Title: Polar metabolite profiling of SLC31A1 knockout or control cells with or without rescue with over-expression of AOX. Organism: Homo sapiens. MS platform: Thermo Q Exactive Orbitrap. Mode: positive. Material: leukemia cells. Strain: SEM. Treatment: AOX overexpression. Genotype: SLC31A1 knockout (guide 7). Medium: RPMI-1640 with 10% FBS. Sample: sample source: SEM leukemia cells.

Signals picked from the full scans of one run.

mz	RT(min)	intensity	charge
175.106	14.17	5.5e4	-
159.096	14.17	4.6e4	-
213.075	14.17	4.1e4	-
828.253	14.17	4.1e4	-
219.109	14.17	4.1e4	-
709.786	14.17	3.8e4	-
177.126	14.17	3.7e4	-
391.051	14.17	3.3e4	-
460.203	14.17	3.2e4	-
138.105	14.19	1.0e5	-
115.123	14.19	9.9e4	-
175.104	14.19	4.3e4	-
110.060	14.19	3.2e4	-
103.058	14.19	3.1e4	-
175.136	14.19	3.0e4	-
184.181	14.22	1.5e5	-
163.071	14.22	1.2e5	-
157.134	14.22	8.1e4	-
208.060	14.22	5.0e4	-
210.197	14.22	5.0e4	-
714.640	14.22	4.5e4	-
294.227	14.22	3.5e4	-
141.139	14.25	9.3e4	-
779.510	14.25	5.3e4	-
710.073	14.25	5.2e4	-
187.131	14.25	4.8e4	-
311.179	14.25	4.5e4	-
714.555	14.25	3.8e4	3
98.096	14.25	3.3e4	-
124.041	14.25	3.2e4	-
521.063	14.30	5.6e4	-
182.165	14.30	3.8e4	-
710.359	14.30	3.3e4	-
222.112	14.30	3.2e4	-
185.137	14.32	4.5e4	-
175.181	14.32	4.2e4	-
290.269	14.32	3.4e4	-
185.120	14.35	3.3e4	-
159.149	14.37	4.7e4	-
88.076	14.40	3.7e5	-
526.104	14.43	8.6e4	-
531.059	14.50	5.3e4	-
249.108	14.53	1.0e5	-
144.077	14.53	9.6e4	-
252.993	14.53	7.5e4	-
181.008	14.53	7.4e4	-
156.948	14.53	7.4e4	-
274.975	14.53	5.8e4	-
221.003	14.53	5.3e4	-
419.062	14.53	3.9e4	-
127.050	14.53	3.2e4	-
189.135	14.56	9.9e4	-
190.119	14.61	1.0e5	-
212.212	14.61	5.6e4	-
436.340	14.61	3.1e4	-
229.129	14.63	8.9e4	-
440.942	14.66	1.0e5	-
154.044	14.66	6.1e4	-
181.008	14.66	6.1e4	-
201.087	14.66	3.2e4	-
456.937	14.71	8.6e4	1
257.933	14.81	6.3e4	-
129.066	14.87	1.1e5	-
221.113	14.97	1.5e5	-
505.063	15.00	5.0e4	-
828.252	15.05	3.5e4	-
229.199	15.12	4.1e4	-
552.102	15.12	3.1e4	-
241.155	15.18	4.4e4	-
172.133	15.20	1.1e5	1
498.109	15.20	6.3e4	1
119.082	15.36	5.3e4	-
234.918	15.43	6.0e4	-
274.910	15.43	3.3e4	-
710.216	15.54	3.7e4	-
206.114	15.93	1.6e5	1
266.134	16.00	4.3e4	-
236.124	16.03	9.0e4	-
552.102	16.03	3.8e4	-
139.018	16.08	6.5e4	-
280.983	16.08	5.5e4	-
353.954	16.13	3.1e4	-
128.082	16.16	4.2e4	-
126.066	16.21	3.3e4	-
146.165	16.26	3.5e5	-
144.077	16.26	5.1e4	-
146.092	16.29	3.6e5	1
162.087	16.29	1.3e5	-
346.981	16.29	4.1e4	-
125.038	16.31	3.7e4	-
220.925	16.31	3.2e4	-
352.971	16.44	3.8e4	-
141.051	16.55	3.4e4	-
334.960	16.55	3.2e4	-
304.899	16.63	3.8e4	-
163.071	16.65	1.1e5	-
256.984	16.65	3.9e4	-
278.903	16.65	3.8e4	-
311.944	16.65	3.7e4	-
165.100	16.75	3.1e4	-
367.092	16.75	3.0e4	-
375.936	16.78	9.3e4	-
440.942	16.83	5.4e4	-
274.994	16.86	8.4e4	-
400.886	16.86	5.8e4	-
709.929	16.86	3.1e4	-
575.086	16.91	3.2e4	-
393.946	16.94	8.2e4	-
239.027	16.94	4.8e4	-
293.004	16.94	4.6e4	-
180.045	16.96	8.0e4	-
322.909	16.96	6.0e4	-
298.993	17.01	3.2e4	-
452.880	17.09	8.3e4	-
73.065	17.09	3.0e4	-
143.040	17.12	1.8e5	-
89.107	17.12	1.4e5	-
182.078	17.12	1.2e5	-
221.017	17.12	7.3e4	-
297.959	17.17	9.2e4	-
378.899	17.17	5.6e4	-
244.933	17.17	4.4e4	-
167.091	17.20	5.7e4	-
179.061	17.20	5.7e4	-
119.040	17.20	4.5e4	-
418.892	17.20	4.3e4	-
140.959	17.20	4.0e4	-
374.902	17.22	2.1e5	-
135.076	17.22	1.1e5	-
165.094	17.22	4.6e4	-
168.123	17.22	3.3e4	-
315.970	17.27	8.1e4	-
161.050	17.30	1.5e5	-
197.017	17.30	9.8e4	-
198.001	17.30	5.5e4	-
166.084	17.30	4.4e4	-
219.983	17.30	3.8e4	-
122.006	17.30	3.3e4	-
351.936	17.32	1.1e5	1
273.960	17.32	5.8e4	-
390.876	17.32	3.4e4	-
72.081	17.35	1.5e5	-
165.081	17.35	5.4e4	-
438.840	17.38	6.8e4	-
375.902	17.38	3.5e4	-
344.891	17.40	4.2e4	-
422.865	17.43	7.1e4	-
142.948	17.43	6.8e4	-
266.915	17.43	5.0e4	-
296.925	17.45	1.4e5	1
164.930	17.45	9.7e4	-
362.897	17.45	7.0e4	-
202.934	17.45	6.3e4	-
208.154	17.45	5.3e4	-
184.920	17.45	5.3e4	-
400.855	17.45	4.3e4	-
237.993	17.45	3.3e4	-
444.847	17.45	3.1e4	-
226.937	17.48	9.9e4	-
218.949	17.48	7.3e4	-
300.897	17.48	4.6e4	-
322.878	17.48	3.5e4	-
290.884	17.51	9.8e4	-
356.855	17.51	5.7e4	-
398.871	17.51	5.6e4	-
266.897	17.51	4.9e4	-
396.847	17.51	4.7e4	-
462.819	17.51	3.6e4	-
137.050	17.51	3.3e4	-
464.842	17.53	5.8e4	-
158.165	17.56	1.2e5	-
160.181	17.56	6.8e4	-
203.223	17.56	4.8e4	-
393.290	17.58	5.2e4	-
153.114	17.58	3.8e4	-
130.957	17.61	3.3e5	-
175.090	17.61	5.6e4	-
202.180	17.63	4.6e4	-
180.964	17.66	2.4e5	-
266.172	17.66	5.2e4	-
123.055	17.68	2.5e5	-
888.732	17.68	1.5e5	-
484.894	17.68	1.5e5	-
226.904	17.71	1.4e5	-
186.912	17.71	8.2e4	-
84.963	17.73	3.3e5	-
105.042	17.73	3.1e5	-
250.891	17.73	1.3e5	-
235.015	17.76	2.2e5	-
644.336	17.76	1.4e5	-
188.092	17.76	1.1e5	-
73.196	17.76	1.1e5	-
504.805	17.76	8.6e4	-
803.279	17.78	1.5e5	-
981.731	17.78	1.5e5	-
75.200	17.78	1.3e5	-
122.096	17.78	1.0e5	-
667.790	17.81	3.9e5	-
332.868	17.81	3.2e5	-
793.759	17.81	2.6e5	-
739.308	17.81	2.2e5	-
938.273	17.81	2.2e5	-
700.761	17.81	2.1e5	-
70.315	17.81	2.0e5	-
761.787	17.81	1.9e5	-
994.698	17.81	1.7e5	-
815.742	17.81	1.6e5	-
927.281	17.81	1.5e5	-
70.753	17.81	1.4e5	-
79.646	17.81	1.4e5	-
699.763	17.81	1.3e5	-
601.846	17.83	4.3e5	-
677.807	17.83	4.3e5	-
250.949	17.83	4.0e5	-
645.807	17.83	4.0e5	-
593.830	17.83	4.0e5	-
991.755	17.83	3.9e5	-
292.876	17.83	3.2e5	-
593.805	17.83	3.0e5	-
751.765	17.83	2.9e5	-
762.757	17.83	2.7e5	-
823.290	17.83	2.6e5	2
896.280	17.83	2.5e5	-
249.965	17.83	2.5e5	-
274.788	17.83	2.4e5	-
104.992	17.83	2.1e5	-
718.827	17.83	1.9e5	-
779.826	17.83	1.5e5	-
355.928	17.83	1.4e5	-
82.089	17.83	1.4e5	-
88.978	17.83	1.2e5	-
73.196	17.83	1.2e5	-
855.757	17.85	4.3e5	-
687.795	17.85	4.0e5	-
488.842	17.85	4.0e5	-
128.969	17.85	3.7e5	-
889.740	17.85	3.6e5	-
805.754	17.85	3.0e5	-
835.752	17.85	2.7e5	-
539.848	17.85	2.7e5	-
949.258	17.85	2.6e5	-
550.870	17.85	2.5e5	-
340.864	17.85	2.4e5	-
759.314	17.85	2.3e5	-
801.307	17.85	2.3e5	-
466.885	17.85	2.3e5	-
770.305	17.85	2.2e5	2
747.825	17.85	1.9e5	-
689.768	17.85	1.9e5	-
728.817	17.85	1.8e5	-
740.811	17.85	1.8e5	-
762.789	17.85	1.7e5	-
107.641	17.85	1.1e5	-
86.974	17.85	9.1e4	-
771.776	17.88	4.2e5	-
404.885	17.88	3.6e5	-
234.902	17.88	3.4e5	-
380.848	17.88	2.5e5	-
888.734	17.88	2.2e5	-
908.741	17.88	2.1e5	-
408.868	17.88	1.9e5	-
318.889	17.88	1.8e5	-
342.895	17.88	1.6e5	-
438.831	17.88	1.1e5	-
711.750	17.90	4.3e5	-
170.950	17.90	3.9e5	-
939.746	17.90	3.4e5	-
462.877	17.90	3.3e5	-
970.740	17.90	2.8e5	-
865.277	17.90	2.8e5	2
854.286	17.90	2.6e5	2
980.262	17.90	2.4e5	-
70.315	17.90	2.3e5	-
286.928	17.90	2.1e5	-
730.290	17.90	1.9e5	-
991.254	17.90	1.9e5	-
70.754	17.90	1.7e5	-
85.219	17.90	1.4e5	-
91.420	17.90	1.2e5	-
100.752	17.90	1.1e5	-
976.660	17.93	4.0e5	-
572.803	17.93	4.0e5	-
897.751	17.93	3.8e5	-
824.760	17.93	3.7e5	-
781.297	17.93	3.4e5	-
870.694	17.93	3.4e5	-
728.317	17.93	2.9e5	-
812.298	17.93	2.9e5	-
302.904	17.93	2.9e5	-
526.831	17.93	2.9e5	-
315.936	17.93	2.6e5	-
594.832	17.93	2.6e5	-
72.758	17.93	2.4e5	-
750.294	17.93	2.3e5	-
678.808	17.93	2.2e5	-
918.264	17.93	2.1e5	2
77.642	17.93	1.7e5	-
655.327	17.93	1.6e5	-
79.647	17.93	1.6e5	-
422.871	17.93	1.3e5	-
77.204	17.93	1.2e5	-
709.778	17.95	3.5e5	-
550.839	17.95	3.4e5	-
678.764	17.95	2.8e5	-
972.714	17.95	2.2e5	-
731.750	17.95	2.1e5	-
72.081	17.95	2.0e5	-
398.839	17.95	1.7e5	-
217.104	17.95	1.7e5	-
317.915	17.95	1.6e5	-
421.900	17.95	1.3e5	-
98.309	17.95	1.3e5	-
717.326	17.95	1.2e5	-
84.531	17.95	1.0e5	-
422.884	17.98	3.9e5	-
128.964	17.98	3.7e5	-
583.808	17.98	3.5e5	-
413.265	17.98	3.2e5	-
634.847	17.98	2.8e5	-
236.933	17.98	2.8e5	-
686.324	17.98	2.2e5	-
697.316	17.98	2.0e5	-
528.850	17.98	2.0e5	-
843.294	17.98	1.9e5	-
315.905	17.98	1.8e5	-
82.089	17.98	1.6e5	-
960.252	17.98	1.1e5	-
77.641	17.98	8.4e4	-
633.846	18.00	4.1e5	-
340.859	18.00	3.8e5	-
519.837	18.00	3.3e5	-
123.055	18.00	3.2e5	-
876.269	18.00	2.2e5	2
75.200	18.00	2.0e5	-
981.732	18.00	1.9e5	-
705.832	18.00	1.8e5	-
248.931	18.00	1.6e5	-
73.196	18.00	1.5e5	-
801.808	18.02	3.0e5	1
740.779	18.02	2.5e5	-
611.863	18.02	2.5e5	-
382.903	18.02	1.4e5	-
189.196	18.02	8.7e4	-
128.972	18.05	2.3e5	-
234.825	18.05	2.0e5	-
812.799	18.05	1.8e5	-
941.712	18.05	1.6e5	-
275.034	18.05	1.6e5	-
296.926	18.05	1.3e5	-
418.870	18.05	8.5e4	-
118.086	18.07	3.5e5	-
136.062	18.07	1.9e5	-
274.791	18.07	1.8e5	-
100.112	18.07	1.0e5	-
122.096	18.10	1.5e5	-
186.944	18.12	1.3e5	-
199.181	18.12	1.3e5	-
102.128	18.12	8.4e4	-
484.894	18.15	1.8e5	-
188.092	18.15	1.1e5	-
90.091	18.15	1.0e5	-
178.123	18.15	6.7e4	-
414.005	18.15	6.5e4	-
128.944	18.17	2.1e5	-
378.878	18.17	1.4e5	-
228.196	18.17	1.3e5	-
172.153	18.17	9.5e4	-
101.060	18.17	9.3e4	-
190.050	18.17	8.6e4	-
736.744	18.20	1.7e5	-
704.801	18.20	1.1e5	-
662.812	18.20	9.8e4	-
226.905	18.20	9.7e4	-
808.792	18.20	8.1e4	-
273.167	18.20	7.4e4	-
166.090	18.20	6.7e4	-
783.771	18.20	6.3e4	-
148.060	18.20	5.7e4	-
564.836	18.22	3.9e5	-
674.740	18.22	3.3e5	-
754.776	18.22	1.9e5	-
984.744	18.22	1.9e5	-
900.762	18.22	1.8e5	-
144.920	18.22	1.5e5	-
626.834	18.22	1.4e5	-
819.785	18.22	1.3e5	-
956.744	18.22	1.3e5	-
194.118	18.22	1.2e5	-
758.721	18.22	1.1e5	-
570.781	18.22	1.1e5	-
861.772	18.22	9.1e4	-
115.123	18.22	8.5e4	-
149.060	18.22	7.4e4	-
313.143	18.22	6.0e4	-
167.154	18.22	5.3e4	-
670.800	18.25	4.2e5	1
396.872	18.25	3.8e5	-
586.819	18.25	3.6e5	-
546.803	18.25	3.4e5	-
608.802	18.25	3.4e5	-
